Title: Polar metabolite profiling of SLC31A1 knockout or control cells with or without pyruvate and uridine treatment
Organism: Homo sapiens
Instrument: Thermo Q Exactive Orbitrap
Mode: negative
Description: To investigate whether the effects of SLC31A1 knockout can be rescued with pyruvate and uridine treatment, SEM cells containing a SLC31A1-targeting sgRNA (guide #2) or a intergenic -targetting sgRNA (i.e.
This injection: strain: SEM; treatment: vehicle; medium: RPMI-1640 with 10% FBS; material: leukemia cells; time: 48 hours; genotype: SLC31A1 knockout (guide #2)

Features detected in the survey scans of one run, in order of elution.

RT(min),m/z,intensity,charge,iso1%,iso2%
8.66,407.063,1.1e5,-,-,-
8.66,371.084,9.1e4,-,-,-
8.66,248.049,8.4e4,-,-,-
8.68,319.048,5.6e5,-,-,-
8.68,363.057,4.5e5,-,-,-
8.68,342.077,2.7e5,1,19,-
8.68,413.095,8.1e4,-,-,-
8.69,348.063,9.6e5,-,-,-
8.69,353.993,8.2e5,1,22,3
8.69,343.043,7.8e5,1,18,-
8.69,347.043,6.2e5,-,-,-
8.69,421.062,3.7e5,1,24,-
8.69,263.002,2.2e5,-,-,-
8.69,346.047,2.2e5,-,-,-
8.69,278.999,1.8e5,-,-,-
8.69,331.049,1.7e5,-,-,-
8.69,267.072,1.5e5,-,-,-
8.69,393.068,1.4e5,-,-,-
8.69,479.086,1.3e5,-,-,-
8.69,229.987,1.2e5,-,-,-
8.69,267.061,1.1e5,-,-,-
8.69,382.064,1.1e5,-,-,-
8.69,289.057,1.1e5,-,-,-
8.69,432.025,1.0e5,-,-,-
8.71,432.128,3.2e5,1,11,-
8.71,429.049,1.6e5,-,-,-
8.71,456.087,4.4e5,1,10,-
8.71,608.161,2.9e5,-,-,-
8.71,122.991,2.6e5,-,-,-
8.71,389.073,2.5e5,-,-,-
8.71,379.051,2.0e5,-,-,-
8.71,302.035,2.0e5,-,-,-
8.71,448.079,1.6e5,-,-,-
8.71,361.022,1.6e5,-,-,-
8.71,327.034,1.3e5,-,-,-
8.74,76.970,4.7e5,-,-,-
8.74,449.075,4.6e5,-,-,-
8.74,246.034,3.8e5,-,-,-
8.74,263.041,3.1e5,-,-,-
8.74,262.065,2.9e5,1,6,-
8.74,283.264,2.6e5,-,-,-
8.74,125.007,2.1e5,-,-,-
8.74,445.100,2.1e5,-,-,-
8.74,390.016,1.9e5,-,-,-
8.76,182.010,8.0e5,-,-,-
8.76,126.003,7.5e5,-,-,-
8.76,271.004,5.2e5,-,-,-
8.76,72.993,4.1e5,-,-,-
8.76,391.053,3.5e5,-,-,-
8.76,363.038,3.2e5,-,-,-
8.76,285.025,3.0e5,-,-,-
8.76,619.100,2.7e5,1,16,-
8.76,349.077,2.2e5,-,-,-
8.76,365.018,2.0e5,-,-,-
8.78,322.022,4.2e5,1,6,-
8.79,86.000,1.5e6,-,-,-
8.79,301.043,5.4e5,-,-,-
8.79,365.037,4.5e5,-,-,-
8.79,350.050,3.4e5,-,-,-
8.79,376.006,3.2e5,-,-,-
8.79,549.058,2.8e5,-,-,-
8.81,83.014,8.1e5,-,-,-
8.81,264.073,5.6e5,-,-,-
8.81,114.999,4.6e5,-,-,-
8.81,368.010,2.7e5,-,-,-
8.84,174.733,7.1e5,-,-,-
8.84,117.008,5.5e5,-,-,-
8.86,523.092,1.2e6,1,26,-
8.86,570.999,1.2e6,-,-,-
8.86,175.315,1.1e6,-,-,-
8.86,375.003,8.1e5,-,-,-
8.86,471.071,7.1e5,1,11,-
8.86,253.002,6.1e5,1,4,-
8.86,339.960,5.5e5,-,-,-
8.86,311.062,5.1e5,-,-,-
8.86,389.013,4.7e5,-,-,-
8.86,340.061,4.2e5,-,-,-
8.86,535.075,3.4e5,1,7,-
8.86,259.985,3.2e5,-,-,-
8.86,397.965,3.0e5,-,-,-
8.88,440.105,1.4e5,-,-,-
8.88,693.124,1.4e5,1,38,-
8.89,351.093,3.9e5,-,-,-
8.89,234.992,3.0e5,-,-,-
8.89,389.072,2.4e5,-,-,-
8.90,544.070,1.4e5,-,-,-
8.90,354.065,1.1e5,-,-,-
8.90,678.141,1.1e5,-,-,-
8.90,550.062,7.9e4,-,-,-
8.91,211.002,1.1e6,-,-,-
8.91,157.014,1.1e6,-,-,-
8.91,393.014,3.8e5,1,12,-
8.91,263.041,3.2e5,-,-,-
8.91,366.069,2.9e5,-,-,-
8.91,349.042,2.8e5,-,-,-
8.93,334.077,4.0e5,1,8,-
8.93,263.089,3.5e5,-,-,-
8.93,333.069,3.4e5,-,-,-
8.93,265.021,2.3e5,-,-,-
8.96,131.035,1.1e6,-,-,-
8.96,176.090,6.6e5,-,-,-
8.96,272.089,6.2e5,-,-,-
8.96,248.973,3.1e5,-,-,-
8.96,349.079,3.0e5,-,-,-
8.96,522.012,2.7e5,-,-,-
9.01,423.079,8.0e5,-,-,-
9.01,73.029,5.2e5,-,-,-
9.01,122.025,4.4e5,-,-,-
9.01,540.053,4.2e5,1,9,-
9.01,307.068,4.0e5,-,-,-
9.01,662.105,3.6e5,-,-,-
9.01,91.022,2.7e5,-,-,-
9.03,838.141,8.1e5,-,-,-
9.03,261.073,6.9e5,-,-,-
9.03,95.014,5.2e5,-,-,-
9.03,72.993,5.2e5,-,-,-
9.03,266.060,3.4e5,-,-,-
9.03,395.084,2.8e5,1,9,-
9.03,506.085,2.4e5,-,-,-
9.03,350.063,2.3e5,-,-,-
9.03,465.091,2.1e5,-,-,-
9.05,663.107,8.2e4,-,-,-
9.06,175.041,1.6e6,-,-,-
9.06,229.977,1.1e6,-,-,-
9.06,332.076,6.7e5,-,-,-
9.06,161.009,5.9e5,-,-,-
9.06,337.078,5.6e5,-,-,-
9.06,379.069,5.3e5,-,-,-
9.06,128.007,4.2e5,-,-,-
9.06,343.043,2.5e5,-,-,-
9.06,317.033,2.2e5,-,-,-
9.06,529.084,2.0e5,-,-,-
9.06,366.988,1.7e5,-,-,-
9.06,563.988,1.6e5,-,-,-
9.08,131.046,1.3e6,-,-,-
9.08,175.008,1.3e6,-,-,-
9.08,155.000,1.0e6,-,-,-
9.08,98.967,4.3e5,-,-,-
9.08,507.080,4.3e5,-,-,-
9.08,110.025,3.9e5,-,-,-
9.08,161.046,3.6e5,-,-,-
9.08,301.057,3.2e5,-,-,-
9.08,371.084,3.2e5,-,-,-
9.08,322.050,3.1e5,-,-,-
9.08,378.073,3.1e5,-,-,-
9.08,136.041,2.8e5,-,-,-
9.08,231.062,2.2e5,-,-,-
9.08,424.083,2.0e5,-,-,-
9.08,488.074,1.6e5,-,-,-
9.08,340.963,1.5e5,-,-,-
9.10,345.058,1.3e6,-,-,-
9.10,575.109,8.8e4,-,-,-
9.11,573.032,1.1e6,1,44,14
9.11,396.999,8.5e5,1,18,-
9.11,379.089,8.1e5,1,24,-
9.11,441.089,4.8e5,-,-,-
9.11,125.024,3.4e5,-,-,-
9.11,291.072,3.0e5,-,-,-
9.11,458.039,2.1e5,-,-,-
9.11,279.061,1.7e5,-,-,-
9.11,454.092,1.7e5,-,-,-
9.11,377.053,1.7e5,-,-,-
9.13,182.010,1.3e6,-,-,-
9.13,410.103,9.7e5,1,15,-
9.13,309.019,8.8e5,1,25,3
9.13,291.036,5.5e5,-,-,-
9.13,197.007,5.1e5,-,-,-
9.13,201.021,4.7e5,-,-,-
9.13,139.004,4.0e5,-,-,-
9.13,139.023,3.9e5,-,-,-
9.13,259.046,3.7e5,-,-,-
9.13,170.009,3.6e5,-,-,-
9.13,381.068,3.6e5,-,-,-
9.13,462.078,3.5e5,-,-,-
9.13,255.062,3.4e5,-,-,-
9.13,437.021,2.1e5,-,-,-
9.13,265.020,2.1e5,-,-,-
9.13,431.096,1.8e5,-,-,-
9.13,253.057,1.5e5,-,-,-
9.13,281.052,1.4e5,-,-,-
9.13,607.099,1.4e5,-,-,-
9.13,317.052,1.3e5,-,-,-
9.13,355.052,1.3e5,-,-,-
9.13,448.079,1.3e5,-,-,-
9.13,276.045,1.2e5,-,-,-
9.15,259.986,1.1e5,-,-,-
9.15,258.986,9.3e4,-,-,-
9.15,572.002,8.6e4,-,-,-
9.16,188.056,6.7e5,-,-,-
9.16,135.056,5.3e5,-,-,-
9.16,327.048,5.0e5,-,-,-
9.16,324.066,4.1e5,-,-,-
9.16,425.094,4.1e5,-,-,-
9.16,248.049,3.9e5,-,-,-
9.16,349.042,3.5e5,-,-,-
9.16,112.012,3.4e5,-,-,-
9.16,392.053,3.1e5,-,-,-
9.16,468.100,2.8e5,-,-,-
9.16,278.999,2.2e5,-,-,-
9.16,353.010,2.0e5,-,-,-
9.16,233.030,1.9e5,-,-,-
9.16,419.064,1.6e5,-,-,-
9.16,337.089,1.4e5,-,-,-
9.16,294.055,1.3e5,-,-,-
9.18,461.075,1.2e6,-,-,-
9.18,393.049,8.3e5,-,-,-
9.18,287.041,5.5e5,1,22,-
9.18,347.043,3.8e5,-,-,-
9.18,365.056,1.1e5,-,-,-
9.18,381.049,9.6e4,-,-,-
9.18,219.051,6.2e5,-,-,-
9.18,295.068,4.2e5,1,9,-
9.18,395.064,3.0e5,1,10,-
9.18,377.073,2.7e5,-,-,-
9.18,88.012,2.5e5,-,-,-
9.18,387.067,1.9e5,-,-,-
9.18,285.026,1.5e5,-,-,-
9.18,96.009,1.5e5,-,-,-
9.18,256.236,1.5e5,-,-,-
9.18,383.066,1.4e5,-,-,-
9.18,593.119,1.3e5,-,-,-
9.18,247.094,1.1e5,-,-,-
9.21,175.049,7.5e5,-,-,-
9.21,235.046,4.9e5,-,-,-
9.21,221.031,4.8e5,-,-,-
9.21,76.970,4.7e5,-,-,-
9.21,138.002,4.3e5,-,-,-
9.21,187.025,3.3e5,-,-,-
9.21,321.083,3.1e5,-,-,-
9.21,174.994,3.1e5,-,-,-
9.21,223.046,2.7e5,-,-,-
9.21,682.133,2.2e5,1,23,-
9.21,451.073,1.6e5,-,-,-
9.21,367.089,1.5e5,-,-,-
9.21,279.036,1.5e5,-,-,-
9.21,274.057,1.3e5,-,-,-
9.21,237.125,1.2e5,-,-,-
9.21,329.051,1.0e5,-,-,-
9.21,327.033,1.0e5,-,-,-
9.21,508.083,9.2e4,-,-,-
9.21,538.081,8.9e4,-,-,-
9.23,292.067,6.5e5,1,12,-
9.23,88.988,5.1e5,-,-,-
9.23,251.041,3.8e5,-,-,-
9.23,254.991,3.6e5,-,-,-
9.23,405.068,3.2e5,-,-,-
9.23,408.060,2.7e5,-,-,-
9.23,499.095,1.8e5,-,-,-
9.23,277.144,1.6e5,-,-,-
9.23,350.976,1.1e5,-,-,-
9.23,288.918,8.7e4,-,-,-
9.23,301.043,8.4e4,-,-,-
9.26,175.088,1.6e6,-,-,-
9.26,153.019,2.7e5,-,-,-
9.26,171.030,2.2e5,-,-,-
9.26,142.015,2.1e5,-,-,-
9.26,232.946,1.5e5,-,-,-
9.26,325.068,1.4e5,-,-,-
9.26,262.057,1.2e5,-,-,-
9.26,232.046,1.2e5,-,-,-
9.26,393.094,8.1e4,-,-,-
9.26,318.095,7.7e4,-,-,-
9.28,337.042,5.2e5,1,7,-
9.28,121.030,4.7e5,-,-,-
9.28,136.033,2.7e5,-,-,-
9.28,148.994,2.6e5,-,-,-
9.28,363.038,2.4e5,-,-,-
9.28,137.024,1.7e5,-,-,-
9.28,86.025,1.6e5,-,-,-
9.28,174.733,1.5e5,-,-,-
9.28,433.062,1.4e5,-,-,-
9.28,465.091,1.4e5,-,-,-
9.28,273.073,1.4e5,-,-,-
9.28,427.074,1.3e5,-,-,-
9.28,114.028,1.3e5,-,-,-
9.28,350.048,1.3e5,-,-,-
9.28,394.053,1.3e5,-,-,-
9.28,572.002,9.3e4,-,-,-
9.28,236.998,8.3e4,-,-,-
9.28,273.093,8.1e4,-,-,-
9.28,315.013,8.1e4,-,-,-
9.28,563.950,8.1e4,-,-,-
9.30,331.031,3.1e5,1,8,-
9.30,362.109,1.1e5,1,14,-
9.30,175.085,1.6e6,-,-,-
9.30,218.031,6.9e5,-,-,-
9.30,293.052,6.1e5,-,-,-
9.30,213.982,4.7e5,-,-,-
9.30,489.069,3.3e5,-,-,-
9.30,302.052,2.3e5,-,-,-
9.30,210.034,2.2e5,-,-,-
9.30,175.315,1.7e5,-,-,-
9.30,505.063,1.7e5,-,-,-
9.30,93.035,1.5e5,-,-,-
9.30,345.083,1.5e5,-,-,-
9.30,277.049,1.5e5,-,-,-
9.30,394.066,1.3e5,-,-,-
9.30,442.092,1.3e5,-,-,-
9.30,383.048,1.3e5,-,-,-
9.30,481.084,1.3e5,-,-,-
9.30,515.089,1.3e5,-,-,-
9.30,410.028,1.1e5,-,-,-
9.30,229.959,1.0e5,-,-,-
9.30,450.093,9.6e4,-,-,-
9.30,497.079,9.4e4,-,-,-
9.30,273.006,7.7e4,-,-,-
9.32,265.020,2.1e5,-,-,-
9.32,467.110,1.3e5,-,-,-
9.33,175.038,7.9e5,-,-,-
9.33,242.176,1.2e5,-,-,-
9.33,258.985,9.4e4,-,-,-
9.33,372.032,9.4e4,-,-,-
9.33,290.100,7.7e4,-,-,-
9.35,74.025,5.3e5,-,-,-
9.35,175.040,3.6e5,-,-,-
9.35,104.035,3.5e5,-,-,-
9.35,523.075,1.5e5,-,-,-
9.35,237.125,1.4e5,-,-,-
9.35,145.051,1.2e5,-,-,-
9.37,428.952,1.1e5,-,-,-
9.38,169.015,5.9e5,-,-,-
9.38,361.023,5.2e5,-,-,-
9.38,178.992,3.8e5,-,-,-
9.38,165.020,3.7e5,-,-,-
9.38,309.046,3.5e5,-,-,-
9.38,460.079,3.5e5,-,-,-
9.38,363.057,3.3e5,-,-,-
9.38,227.961,2.8e5,-,-,-
9.38,344.061,2.8e5,-,-,-
9.38,203.020,2.8e5,-,-,-
9.38,166.015,2.4e5,-,-,-
9.38,151.994,2.1e5,-,-,-
9.38,408.116,1.7e5,-,-,-
9.38,88.040,1.2e5,-,-,-
9.38,230.986,1.1e5,-,-,-
9.38,417.068,1.1e5,-,-,-
9.38,211.025,1.1e5,-,-,-
9.38,360.027,1.1e5,-,-,-
9.38,411.078,9.6e4,-,-,-
9.38,243.062,8.0e4,-,-,-
9.40,273.025,2.2e5,-,-,-
9.40,174.964,1.4e6,-,-,-
9.40,102.056,8.9e5,-,-,-
9.40,152.060,8.6e5,-,-,-
9.40,183.971,2.3e5,-,-,-
9.40,467.104,2.3e5,-,-,-
9.40,160.025,2.3e5,-,-,-
9.40,319.048,1.7e5,-,-,-
9.40,125.007,1.6e5,-,-,-
9.40,149.046,1.6e5,-,-,-
9.40,121.041,1.3e5,-,-,-
9.40,117.008,1.2e5,-,-,-
9.40,365.074,1.1e5,-,-,-
9.40,350.074,1.0e5,-,-,-
9.40,226.036,8.3e4,-,-,-
9.43,80.965,1.2e6,-,-,-
9.43,214.049,1.1e6,-,-,-
9.43,427.959,3.1e5,-,-,-
9.43,130.051,2.4e5,-,-,-
9.43,390.081,2.3e5,-,-,-
9.43,201.982,2.1e5,-,-,-
9.43,168.028,1.9e5,-,-,-
9.43,535.027,1.7e5,-,-,-
9.43,120.999,1.5e5,-,-,-
9.43,137.024,1.4e5,-,-,-
9.43,279.072,1.4e5,-,-,-
9.43,452.105,1.1e5,-,-,-
9.43,153.946,9.9e4,-,-,-
9.43,401.074,8.8e4,-,-,-
9.43,421.101,8.1e4,-,-,-
9.43,471.101,7.9e4,-,-,-
9.45,275.014,1.3e5,-,-,-
9.45,171.139,1.0e5,-,-,-
9.48,534.123,7.4e5,1,19,6
9.48,114.020,1.7e5,-,-,-
9.48,401.017,1.7e5,-,-,-
9.48,123.009,1.6e5,-,-,-
9.48,200.986,1.4e5,-,-,-
9.48,164.035,1.3e5,-,-,-
9.48,565.107,9.7e4,-,-,-
9.48,505.144,8.4e4,-,-,-
9.48,427.109,7.9e4,-,-,-
9.50,358.092,1.6e5,-,-,-
9.50,257.981,1.2e6,1,10,18
9.50,175.035,5.4e5,-,-,-
9.50,205.036,3.5e5,-,-,-
9.50,437.083,3.3e5,-,-,-
9.50,201.041,2.7e5,-,-,-
9.50,156.001,1.4e5,-,-,-
9.50,125.002,1.4e5,-,-,-
9.50,329.113,1.3e5,-,-,-
9.50,128.007,1.2e5,-,-,-
9.50,345.047,1.1e5,-,-,-
9.52,283.067,1.6e5,-,-,-
9.53,154.028,2.9e5,-,-,-
9.53,477.070,2.6e5,-,-,-
9.53,143.108,1.7e5,-,-,-
9.53,95.962,1.5e5,-,-,-
9.53,118.030,1.3e5,-,-,-
9.53,86.025,1.3e5,-,-,-
